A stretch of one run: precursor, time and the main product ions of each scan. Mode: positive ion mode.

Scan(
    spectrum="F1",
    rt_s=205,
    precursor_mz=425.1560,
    peak_list=[(425.1587, 97), (423.3748, 25), (423.2216, 27), (395.1494, 22), (395.1218, 21), (385.1363, 21), (366.1000, 25), (363.0594, 24), (321.1633, 24), (313.6862, 20), (312.1494, 20), (292.1029, 23), (283.1347, 20), (276.1533, 35), (271.1742, 25), (254.1038, 21), (253.1223, 24), (245.0837, 26), (242.0988, 21), (233.0851, 27), (232.0711, 100), (219.0867, 28), (215.0670, 24), (211.0699, 20), (207.1022, 36), (207.0708, 23), (195.0631, 22), (181.0497, 25), (177.1094, 24), (161.0859, 20), (142.0509, 20), (141.0504, 20), (133.0910, 26), (132.1021, 20), (89.0652, 20), (86.0941, 23)]
)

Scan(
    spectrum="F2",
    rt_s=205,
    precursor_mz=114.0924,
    peak_list=[(114.0915, 100), (111.9629, 19), (104.0146, 27)]
)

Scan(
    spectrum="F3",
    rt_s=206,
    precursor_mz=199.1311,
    peak_list=[(199.1310, 100), (196.0611, 13), (193.0513, 21), (183.1502, 19), (183.0991, 21), (181.1219, 18), (181.0818, 10), (179.0835, 22), (177.9758, 17), (171.0637, 25), (170.0900, 15), (160.0027, 23), (158.1222, 24), (156.1408, 23), (154.1254, 17), (153.0930, 22), (148.0605, 23), (135.0892, 16), (120.0666, 19), (115.9783, 26), (107.0514, 45), (94.0640, 26), (87.0633, 24)]
)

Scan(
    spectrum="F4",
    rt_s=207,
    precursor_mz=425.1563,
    peak_list=[(425.1576, 100), (423.2748, 10), (418.2361, 10), (417.7403, 23), (406.2361, 11), (393.1521, 12), (378.1106, 12), (376.1146, 10), (364.1701, 12), (321.1260, 14), (311.0895, 9), (283.0677, 11), (282.1319, 10), (262.1621, 10), (254.1449, 13), (254.0958, 11), (252.0858, 11), (234.1122, 9), (232.0801, 15), (225.0741, 11), (216.0779, 12), (213.0929, 9), (210.1176, 11), (209.0781, 12), (208.1391, 10), (199.1285, 20), (197.0687, 9), (189.0433, 9), (181.1192, 11), (172.0975, 14), (161.0657, 12), (147.0679, 12), (145.1000, 10), (137.0883, 9), (111.0832, 10), (103.0396, 12)]
)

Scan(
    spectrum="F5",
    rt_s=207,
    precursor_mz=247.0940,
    peak_list=[(247.0917, 100), (231.0998, 16), (230.2121, 22), (226.1161, 20), (221.1188, 12), (211.0547, 16), (209.0493, 6), (207.0992, 5), (207.0592, 14), (206.1305, 10), (204.0124, 21), (203.1189, 12), (195.0630, 15), (189.0630, 25), (187.1130, 21), (186.9145, 9), (186.1116, 30), (185.0276, 11), (179.0436, 7), (175.0046, 15), (174.0958, 18), (172.0953, 20), (169.0854, 12), (155.0994, 12), (153.0905, 11), (151.1070, 14), (147.1185, 19), (137.0534, 4), (101.0554, 6), (99.0430, 18)]
)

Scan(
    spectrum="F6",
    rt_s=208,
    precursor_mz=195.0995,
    peak_list=[(195.1003, 100), (192.0896, 41), (192.0706, 26), (180.0826, 31), (177.1493, 26), (177.0920, 35), (176.0808, 28), (170.9778, 23), (163.0396, 32), (152.9602, 14), (149.0206, 34), (141.9703, 25), (136.0707, 32), (135.0822, 28), (130.0467, 31), (119.0839, 25), (99.0430, 28), (98.9944, 24), (97.9913, 36), (97.0646, 35), (96.0897, 32)]
)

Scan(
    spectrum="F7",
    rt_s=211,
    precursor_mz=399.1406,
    peak_list=[(399.1398, 100), (397.1831, 9), (397.1260, 7), (381.1336, 9), (361.0883, 7), (356.2127, 8), (352.6645, 11), (350.1006, 10), (337.1401, 12), (337.1073, 9), (312.1071, 8), (311.0753, 8), (305.2021, 14), (294.1347, 7), (251.1176, 8), (247.0951, 7), (245.1271, 10), (241.0110, 7), (240.0890, 9), (230.0764, 8), (227.0318, 7), (216.1597, 7), (215.0621, 8), (213.0957, 8), (210.1228, 7), (204.0778, 41), (203.0679, 14), (201.1291, 7), (201.0502, 13), (191.1401, 9), (189.0624, 13), (187.0436, 11), (176.0817, 8), (174.0354, 9), (157.0988, 7), (109.0351, 11)]
)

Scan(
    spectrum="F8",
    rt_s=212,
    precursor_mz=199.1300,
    peak_list=[(199.1293, 100), (183.1428, 14), (180.1092, 8), (172.9853, 12), (157.1212, 10), (153.0880, 11), (149.1291, 15), (139.1138, 12), (121.0707, 15), (107.0483, 11), (95.0828, 12)]
)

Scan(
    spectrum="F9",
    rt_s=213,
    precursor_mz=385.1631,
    peak_list=[(385.1656, 100), (383.1468, 73), (383.1149, 56), (370.2040, 36), (357.1274, 53), (341.0718, 27), (337.1016, 34), (331.1872, 28), (325.1023, 45), (318.0920, 26), (312.1771, 33), (308.2275, 26), (299.0957, 28), (297.1124, 26), (292.1025, 26), (282.0849, 31), (279.0579, 27), (271.1247, 38), (265.0880, 30), (243.0986, 28), (241.1034, 30), (229.0732, 37), (218.0871, 31), (214.0806, 29), (207.0591, 28), (205.1269, 29), (205.0854, 81), (185.1329, 29), (174.0668, 30), (173.0547, 74), (162.0712, 35), (161.0579, 48), (159.0634, 28), (140.0674, 28), (137.0603, 44), (101.0753, 27)]
)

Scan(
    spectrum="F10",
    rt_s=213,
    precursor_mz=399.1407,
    peak_list=[(399.1387, 100), (397.1447, 40), (383.1213, 32), (380.2535, 52), (380.2018, 45), (368.1756, 37), (351.1427, 35), (340.2022, 30), (339.1872, 32), (335.2226, 33), (298.1887, 49), (291.1587, 35), (289.1877, 32), (285.1719, 31), (258.1888, 37), (257.1708, 43), (256.1580, 40), (231.0755, 32), (209.1613, 47), (209.1239, 30), (209.0491, 45), (204.0807, 42), (203.1414, 35), (203.0706, 42), (196.1055, 37), (175.1123, 32), (170.0821, 33), (161.1235, 42), (161.0593, 32), (159.0734, 30), (138.0933, 38), (133.0679, 29), (132.1088, 60), (130.1215, 40), (121.0662, 40), (113.0720, 33)]
)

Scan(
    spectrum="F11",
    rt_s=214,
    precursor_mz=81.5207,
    peak_list=[(79.0178, 100)]
)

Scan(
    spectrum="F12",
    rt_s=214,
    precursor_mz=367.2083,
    peak_list=[(367.2103, 100), (365.2267, 31), (365.1980, 38), (365.0960, 38), (351.2098, 26), (350.2343, 52), (349.2305, 40), (349.1525, 35), (336.7239, 33), (335.0515, 27), (334.2296, 31), (324.1554, 39), (307.1708, 32), (283.0608, 28), (281.1174, 25), (281.0141, 29), (280.1150, 28), (254.2587, 24), (224.0163, 26), (213.0463, 33), (211.1441, 31), (211.0690, 24), (207.0979, 53), (203.0111, 25), (195.0295, 36), (194.1227, 43), (192.1087, 26), (189.0896, 25), (171.1129, 35), (169.0957, 42), (168.0993, 32), (145.0496, 25), (127.0780, 33), (114.0975, 41), (111.0789, 28), (81.0709, 25)]
)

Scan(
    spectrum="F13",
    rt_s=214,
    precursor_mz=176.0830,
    peak_list=[(173.0506, 66), (161.0592, 99), (159.0985, 63), (157.0489, 73), (153.0412, 73), (134.9320, 70), (132.0859, 44), (123.0407, 98), (121.0050, 49), (116.0210, 69), (113.0678, 54), (109.1015, 58), (107.0081, 58), (105.0735, 100), (101.0993, 65)]
)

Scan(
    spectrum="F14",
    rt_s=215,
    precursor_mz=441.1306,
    peak_list=[(441.1270, 100), (439.2513, 24), (434.7770, 22), (402.2147, 18), (397.2462, 21), (393.1913, 27), (390.1185, 18), (383.1758, 23), (379.1393, 28), (358.2077, 19), (341.0939, 27), (331.2090, 22), (323.2244, 21), (277.1814, 24), (272.1109, 18), (267.1555, 27), (254.0971, 21), (233.0814, 48), (232.0557, 19), (229.0702, 20), (226.1280, 20), (225.0918, 23), (225.0172, 22), (222.0064, 38), (215.0678, 22), (211.0950, 18), (211.0546, 20), (207.0963, 18), (203.0366, 34), (194.1172, 22), (186.1134, 40), (185.1329, 19), (177.1042, 22), (148.0738, 29), (131.0848, 18), (99.0469, 21)]
)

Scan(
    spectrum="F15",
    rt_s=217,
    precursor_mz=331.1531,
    peak_list=[(331.1508, 53), (313.1400, 100), (288.1323, 24), (287.1295, 75), (286.1902, 19), (285.1169, 61), (267.1020, 20), (257.0833, 17), (255.0980, 35), (253.1180, 44), (251.1067, 18), (246.0961, 17), (241.0882, 32), (240.0805, 20), (232.0872, 20), (227.1015, 34), (225.0932, 18), (224.0830, 26), (222.0640, 20), (221.0981, 19), (221.0500, 21), (207.0977, 41), (195.0741, 30), (194.0666, 20), (192.0896, 17), (189.0892, 81), (187.1184, 21), (169.9837, 17), (163.0735, 27), (161.0606, 23), (157.0665, 30), (151.0744, 100), (149.0744, 19), (131.0512, 19), (127.0759, 18), (109.0663, 27)]
)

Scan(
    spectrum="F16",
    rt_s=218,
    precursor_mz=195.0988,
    peak_list=[(195.0975, 100), (181.0443, 48), (177.1096, 31), (177.0911, 34), (169.0881, 28), (162.0613, 36), (156.1957, 22), (154.0610, 36), (151.0362, 22), (141.0362, 38), (135.1239, 31), (135.0453, 34), (122.0790, 47), (94.0659, 34)]
)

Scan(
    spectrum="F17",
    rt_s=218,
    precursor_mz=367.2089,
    peak_list=[(367.2080, 100), (365.2331, 10), (365.1904, 13), (365.1419, 11), (347.2385, 16), (337.2096, 14), (337.1037, 11), (333.1187, 10), (332.2266, 13), (324.2094, 12), (322.1472, 13), (320.1023, 12), (314.1405, 15), (312.1177, 10), (307.1852, 19), (295.0185, 16), (291.0865, 15), (278.0660, 15), (272.1046, 12), (271.1871, 12), (267.1265, 10), (248.1306, 14), (246.1616, 15), (223.0950, 16), (215.1379, 14), (207.1050, 10), (197.1119, 11), (197.0812, 12), (189.1281, 12), (189.0980, 10), (185.1168, 12), (180.0692, 18), (179.1447, 13), (167.0751, 19), (164.0923, 10), (102.0913, 12)]
)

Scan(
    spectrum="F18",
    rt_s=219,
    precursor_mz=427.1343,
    peak_list=[(427.1352, 100), (425.2310, 7), (425.1580, 21), (425.1224, 15), (412.2364, 7), (412.0427, 9), (398.1346, 8), (394.7028, 8), (394.2053, 9), (392.1239, 9), (379.1163, 7), (366.2178, 9), (360.8920, 9), (349.2196, 7), (347.1015, 8), (341.2373, 8), (268.0989, 9), (260.1638, 7), (256.1582, 9), (254.1036, 9), (236.0401, 7), (233.0716, 13), (232.0694, 31), (231.0591, 15), (230.0553, 10), (223.0745, 8), (221.1188, 8), (217.0467, 8), (211.0894, 7), (195.1102, 9), (192.9254, 9), (191.1402, 7), (169.1346, 8), (165.0691, 9), (144.0840, 8), (140.1099, 8)]
)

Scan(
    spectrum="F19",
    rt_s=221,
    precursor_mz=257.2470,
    peak_list=[(257.2451, 100), (247.0733, 47), (241.0759, 30), (240.1662, 65), (240.1354, 47), (239.1598, 42), (238.1585, 24), (231.0667, 44), (228.1957, 39), (221.1586, 63), (201.0503, 32), (197.0757, 39), (194.9381, 31), (188.9860, 50), (179.1022, 34), (174.1011, 39), (167.9319, 36), (167.0842, 37), (160.1084, 35), (157.0840, 10), (133.0864, 36), (123.0818, 42), (117.0534, 36), (112.9897, 31), (112.1207, 37), (109.1037, 52), (97.0999, 34), (97.0685, 45), (89.0614, 41), (86.0631, 47), (85.0990, 56)]
)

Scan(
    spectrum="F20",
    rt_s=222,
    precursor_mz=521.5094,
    peak_list=[(519.2953, 100), (519.2266, 63), (515.1008, 76), (512.1542, 70), (487.2821, 50), (440.1706, 53), (428.7545, 62), (384.7344, 55), (375.1514, 55), (339.9899, 52), (339.1839, 54), (337.2060, 52), (329.2043, 57), (317.1853, 54), (303.1911, 50), (283.1462, 78), (282.1854, 51), (263.9194, 65), (256.0978, 52), (255.1633, 52), (247.1358, 49), (237.0063, 65), (222.1399, 66), (194.0980, 68), (188.9778, 55), (184.1120, 51), (177.0647, 58), (167.1075, 55), (155.1069, 50), (145.1000, 53), (132.1089, 61), (127.0781, 61), (120.0906, 49), (119.0818, 54), (105.0739, 58), (83.0483, 51)]
)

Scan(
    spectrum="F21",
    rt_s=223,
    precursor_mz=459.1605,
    peak_list=[(459.1556, 100), (457.1512, 14), (456.1246, 19), (431.1825, 14), (427.1628, 15), (419.2328, 15), (417.1066, 15), (402.1352, 15), (383.2034, 14), (380.0614, 18), (370.1393, 14), (346.6720, 14), (343.1460, 14), (337.1256, 17), (327.7125, 14), (313.1547, 13), (308.0358, 16), (295.0765, 17), (267.0974, 16), (254.1353, 14), (251.0887, 21), (250.0831, 48), (247.0958, 17), (237.1142, 14), (235.1319, 15), (233.0715, 14), (232.0647, 14), (226.1036, 13), (206.0547, 14), (190.0597, 14), (189.0489, 31), (185.1574, 14), (177.1176, 15), (143.0359, 13), (94.9879, 20), (86.0977, 15)]
)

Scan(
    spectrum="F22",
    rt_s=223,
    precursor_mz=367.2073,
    peak_list=[(367.2104, 100), (365.2331, 8), (365.1880, 26), (365.1457, 10), (354.1259, 25), (350.2569, 10), (349.2345, 7), (336.0533, 13), (330.8655, 10), (328.2346, 8), (324.3239, 18), (322.1329, 17), (311.1455, 12), (300.0767, 15), (297.1531, 9), (286.1634, 12), (285.2795, 10), (270.0523, 11), (261.1395, 19), (254.1322, 31), (222.0925, 10), (218.0667, 12), (217.1459, 22), (211.1327, 13), (200.1239, 16), (193.0773, 16), (170.1600, 11), (169.1320, 14), (164.0464, 11), (163.1133, 17), (151.1168, 16), (142.0935, 8), (122.0329, 16), (97.0666, 16), (95.0829, 18), (81.0727, 25)]
)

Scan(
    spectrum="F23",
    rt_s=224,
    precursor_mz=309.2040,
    peak_list=[(307.1912, 50), (307.1523, 100), (301.2004, 62), (293.2625, 46), (293.0685, 60), (292.2223, 98), (292.1945, 63), (291.1963, 54), (291.1386, 63), (290.1624, 43), (285.0613, 41), (267.1525, 47), (263.0964, 50), (251.1618, 48), (250.1755, 77), (247.1357, 41), (245.1489, 43), (243.0524, 52), (240.2062, 50), (235.1125, 46), (227.1038, 44), (195.1352, 43), (193.0856, 57), (178.0581, 54), (173.0769, 61), (172.9540, 46), (171.1287, 78), (127.1140, 55), (125.1291, 56), (125.0958, 48), (125.0647, 72), (123.0805, 66), (121.0992, 54), (120.0883, 43), (115.0787, 66), (99.0430, 41)]
)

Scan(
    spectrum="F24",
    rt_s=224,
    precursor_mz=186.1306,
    peak_list=[(181.1273, 32), (181.0790, 31), (173.1161, 30), (168.1149, 39), (167.1089, 36), (164.1212, 32), (163.1149, 100), (158.1422, 52), (151.1119, 28), (145.1119, 46), (139.1116, 37), (127.0959, 49), (123.1202, 14), (119.0839, 25), (110.0297, 25), (109.0642, 29), (101.0606, 31), (97.0626, 38), (96.0897, 50)]
)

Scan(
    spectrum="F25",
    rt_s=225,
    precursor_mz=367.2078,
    peak_list=[(367.2078, 100), (365.2112, 22), (365.2036, 16), (365.1842, 18), (365.1795, 20), (352.2241, 16), (350.1192, 16), (341.1491, 18), (337.1402, 20), (336.0168, 27), (335.0736, 19), (322.9470, 30), (321.1168, 21), (305.1361, 18), (303.0699, 27), (299.0787, 22), (295.1038, 17), (294.0733, 19), (291.1826, 30), (255.0616, 26), (254.1004, 16), (244.0327, 22), (233.1595, 23), (222.8159, 18), (221.1572, 20), (207.0649, 18), (196.0694, 17), (195.0997, 18), (193.1159, 19), (192.1006, 24), (186.0702, 25), (181.1221, 23), (149.0588, 20), (143.0953, 23), (122.0307, 20), (107.0472, 20)]
)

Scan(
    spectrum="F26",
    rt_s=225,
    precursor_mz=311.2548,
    peak_list=[(311.2518, 100), (309.2162, 32), (309.1699, 41), (295.1494, 34), (294.2268, 52), (293.2375, 96), (292.2265, 93), (292.1673, 50), (290.9079, 34), (283.1145, 45), (278.2252, 38), (263.0674, 44), (254.2874, 43), (249.1964, 34), (239.0755, 42), (237.1899, 37), (231.1633, 44), (223.1306, 38), (219.1720, 38), (219.1396, 38), (209.0924, 48), (202.1086, 41), (177.1270, 47), (177.0619, 35), (176.0845, 41), (175.1466, 40), (169.1992, 41), (166.0616, 44), (162.1017, 49), (155.1093, 36), (137.0348, 36), (134.0997, 58), (123.0849, 59), (111.0811, 56), (109.0663, 50), (98.9821, 38)]
)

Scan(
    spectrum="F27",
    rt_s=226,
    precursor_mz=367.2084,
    peak_list=[(367.2080, 100), (365.2748, 23), (365.2216, 18), (365.1871, 63), (365.1228, 16), (362.1053, 17), (339.1801, 15), (333.1476, 22), (326.9931, 17), (321.0811, 13), (314.1122, 26), (309.2022, 14), (309.1778, 19), (307.1884, 20), (307.1571, 19), (291.0944, 20), (289.1034, 17), (287.2843, 20), (271.0757, 17), (265.1512, 21), (260.1190, 16), (258.1634, 18), (248.1556, 13), (239.7934, 22), (236.0187, 16), (224.0968, 14), (224.0700, 22), (215.0737, 29), (204.0740, 22), (195.0991, 14), (185.0735, 18), (184.0661, 13), (164.0795, 19), (123.1158, 16), (98.9911, 23), (76.9608, 16)]
)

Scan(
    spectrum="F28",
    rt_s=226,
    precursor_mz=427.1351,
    peak_list=[(427.1342, 100), (425.2516, 23), (425.1604, 76), (425.1194, 28), (423.2599, 24), (412.0910, 25), (408.3423, 22), (407.1861, 43), (406.2504, 27), (397.1276, 24), (386.1237, 26), (381.1046, 27), (379.1046, 26), (353.6732, 25), (341.1381, 23), (312.1035, 33), (310.0628, 25), (305.1083, 30), (297.0674, 29), (275.0574, 24), (266.9964, 30), (254.0941, 23), (247.0763, 24), (236.0920, 24), (235.1673, 28), (232.0588, 22), (231.0605, 24), (230.0493, 40), (223.0920, 21), (181.0817, 25), (179.0672, 25), (151.0361, 28), (146.1003, 23), (123.1180, 30), (109.0683, 27), (86.0590, 26)]
)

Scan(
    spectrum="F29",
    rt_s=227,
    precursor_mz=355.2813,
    peak_list=[(355.2814, 100), (353.6620, 12), (353.0753, 13), (340.2427, 11), (339.2204, 14), (339.1232, 21), (336.2172, 23), (333.0134, 12), (321.1132, 11), (297.1188, 16), (293.1467, 13), (282.1032, 19), (277.0756, 14), (277.0492, 16), (275.0673, 13), (271.1740, 14), (268.0598, 20), (262.1782, 14), (261.0945, 12), (247.0826, 14), (239.1166, 20), (238.1738, 13), (227.0288, 13), (223.0950, 13), (213.1625, 18), (211.0662, 16), (191.1209, 19), (182.0970, 21), (174.1377, 16), (165.0512, 13), (163.0421, 14), (141.0598, 14), (137.0627, 15), (123.1180, 14), (101.0594, 13), (95.0848, 17)]
)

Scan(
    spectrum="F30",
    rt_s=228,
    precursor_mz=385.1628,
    peak_list=[(385.1614, 100), (383.2188, 33), (383.1021, 30), (380.1389, 29), (358.1401, 43), (353.1384, 36), (351.0908, 30), (348.2097, 29), (338.1082, 41), (329.2654, 44), (325.1067, 34), (294.1892, 34), (291.0978, 32), (288.0969, 30), (281.0943, 35), (278.0096, 27), (275.0871, 35), (267.1686, 41), (267.0322, 46), (255.1250, 39), (253.0778, 44), (252.1646, 40), (248.0836, 37), (245.1831, 54), (237.0914, 39), (225.1098, 40), (223.0771, 32), (211.0893, 27), (209.1556, 27), (205.0865, 50), (184.1308, 42), (182.0487, 37), (181.0870, 41), (173.0656, 44), (172.1340, 37), (134.0652, 27)]
)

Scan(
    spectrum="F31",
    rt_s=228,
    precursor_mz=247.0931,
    peak_list=[(247.0956, 100), (234.0650, 72), (222.0894, 89), (216.0807, 91), (205.1526, 53), (193.9123, 7), (187.0748, 15), (186.1135, 68), (178.0712, 72), (172.0948, 52), (155.0696, 85), (137.0603, 77), (123.9842, 73), (112.0870, 86), (95.0518, 99), (95.0150, 77)]
)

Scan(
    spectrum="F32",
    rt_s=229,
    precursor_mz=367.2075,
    peak_list=[(367.2084, 100), (365.2329, 17), (365.1920, 10), (365.1866, 12), (365.1632, 16), (365.1378, 17), (351.2211, 15), (349.1898, 11), (349.0189, 11), (346.1464, 18), (339.0446, 14), (335.1317, 14), (334.7315, 14), (332.2809, 12), (328.1444, 16), (327.0901, 17), (323.3042, 16), (323.0791, 12), (319.1852, 15), (313.0912, 11), (291.2470, 20), (267.2661, 10), (267.1263, 19), (266.1816, 17), (253.0484, 19), (227.0827, 17), (219.2131, 13), (214.0428, 12), (197.0784, 18), (195.1296, 27), (186.1298, 17), (181.1245, 12), (173.0833, 23), (158.1021, 20), (147.0775, 21), (144.9778, 10)]
)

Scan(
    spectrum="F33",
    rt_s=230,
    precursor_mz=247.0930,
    peak_list=[(247.0890, 100), (214.1009, 20), (211.1470, 24), (205.1383, 18), (191.0163, 10), (187.1264, 19), (186.1112, 22), (183.0936, 13), (172.0971, 21), (156.0738, 11), (154.0883, 19), (101.0593, 19), (97.0606, 5), (94.0716, 20), (87.0466, 27)]
)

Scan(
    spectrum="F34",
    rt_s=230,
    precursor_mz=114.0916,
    peak_list=[(114.0926, 100), (97.0684, 11)]
)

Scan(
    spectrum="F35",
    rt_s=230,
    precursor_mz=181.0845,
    peak_list=[(181.0863, 100), (159.9799, 12), (158.0371, 14), (153.0511, 5), (138.0676, 12), (137.0952, 14), (135.1214, 14), (109.0662, 11), (96.0097, 6)]
)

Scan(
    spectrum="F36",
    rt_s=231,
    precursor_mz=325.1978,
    peak_list=[(325.1954, 100), (323.1792, 35), (312.9328, 28), (309.1671, 35), (308.2141, 34), (297.0980, 28), (295.0046, 36), (287.1662, 32), (285.2749, 33), (285.1081, 33), (285.0645, 25), (284.0718, 26), (283.0711, 41), (268.2679, 33), (267.2627, 43), (250.1544, 25), (245.0709, 30), (233.1593, 51), (231.1571, 24), (211.0979, 25), (206.0847, 37), (191.0905, 25), (183.0667, 65), (174.0904, 29), (155.0596, 28), (153.1347, 37), (153.1003, 35), (151.1509, 42), (151.1142, 44), (151.0751, 41), (141.1589, 26), (107.0513, 33), (99.0449, 44), (93.0716, 51), (88.0734, 45), (79.0643, 43)]
)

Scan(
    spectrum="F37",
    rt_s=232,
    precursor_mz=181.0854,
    peak_list=[(181.0856, 100), (167.0441, 22), (165.1251, 18), (159.9711, 18), (156.1393, 14), (150.0360, 27), (141.9547, 19), (141.9086, 11), (140.0321, 23), (139.9239, 11), (139.1700, 17), (137.0975, 22), (136.0799, 28), (130.0376, 24), (123.0452, 18)]
)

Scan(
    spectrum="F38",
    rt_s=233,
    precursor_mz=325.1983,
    peak_list=[(325.1958, 100), (323.1948, 37), (323.1823, 59), (309.2162, 46), (291.1860, 32), (290.1386, 30), (289.1844, 34), (286.2810, 33), (285.2801, 38), (284.0806, 46), (283.0725, 77), (281.0909, 33), (268.2713, 37), (267.2747, 81), (250.1293, 38), (244.2345, 36), (239.1166, 35), (235.0362, 63), (222.1546, 34), (215.1787, 34), (212.0783, 36), (193.1242, 30), (193.0882, 34), (192.0757, 41), (165.0562, 45), (163.1056, 37), (159.1312, 39), (151.1510, 30), (139.1115, 37), (134.0606, 41), (133.0978, 37), (123.0629, 39), (117.0899, 30), (105.0695, 41), (99.0430, 43), (83.0863, 48)]
)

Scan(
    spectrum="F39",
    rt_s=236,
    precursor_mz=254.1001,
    peak_list=[(239.1444, 38), (238.1861, 56), (237.2267, 68), (237.0829, 72), (235.1674, 56), (225.1427, 52), (224.0403, 86), (219.2103, 91), (212.9711, 65), (209.1155, 39), (209.0839, 15), (207.0965, 57), (207.0106, 60), (194.0869, 63), (192.0097, 60), (178.0210, 60), (173.1005, 72), (172.0950, 100), (168.0247, 70), (163.1107, 69), (149.0976, 62), (138.0747, 7), (107.0864, 94), (105.0349, 56)]
)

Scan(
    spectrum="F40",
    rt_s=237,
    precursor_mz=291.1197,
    peak_list=[(291.1231, 100), (289.1407, 17), (281.1610, 25), (275.1234, 18), (273.1452, 16), (271.1773, 7), (257.1870, 25), (246.2115, 19), (227.1458, 27), (227.0529, 17), (217.0815, 23), (216.0751, 24), (209.1528, 15), (201.0502, 19), (186.0973, 17), (179.1022, 11), (173.0952, 23), (170.1056, 16), (161.1010, 31), (125.0513, 22), (107.0699, 18)]
)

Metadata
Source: Homo sapiens
MS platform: maXis
Preparation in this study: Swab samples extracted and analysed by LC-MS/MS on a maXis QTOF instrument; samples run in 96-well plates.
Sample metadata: material: skin of right hand
Study: Amazon skin and environmental samples
Accession: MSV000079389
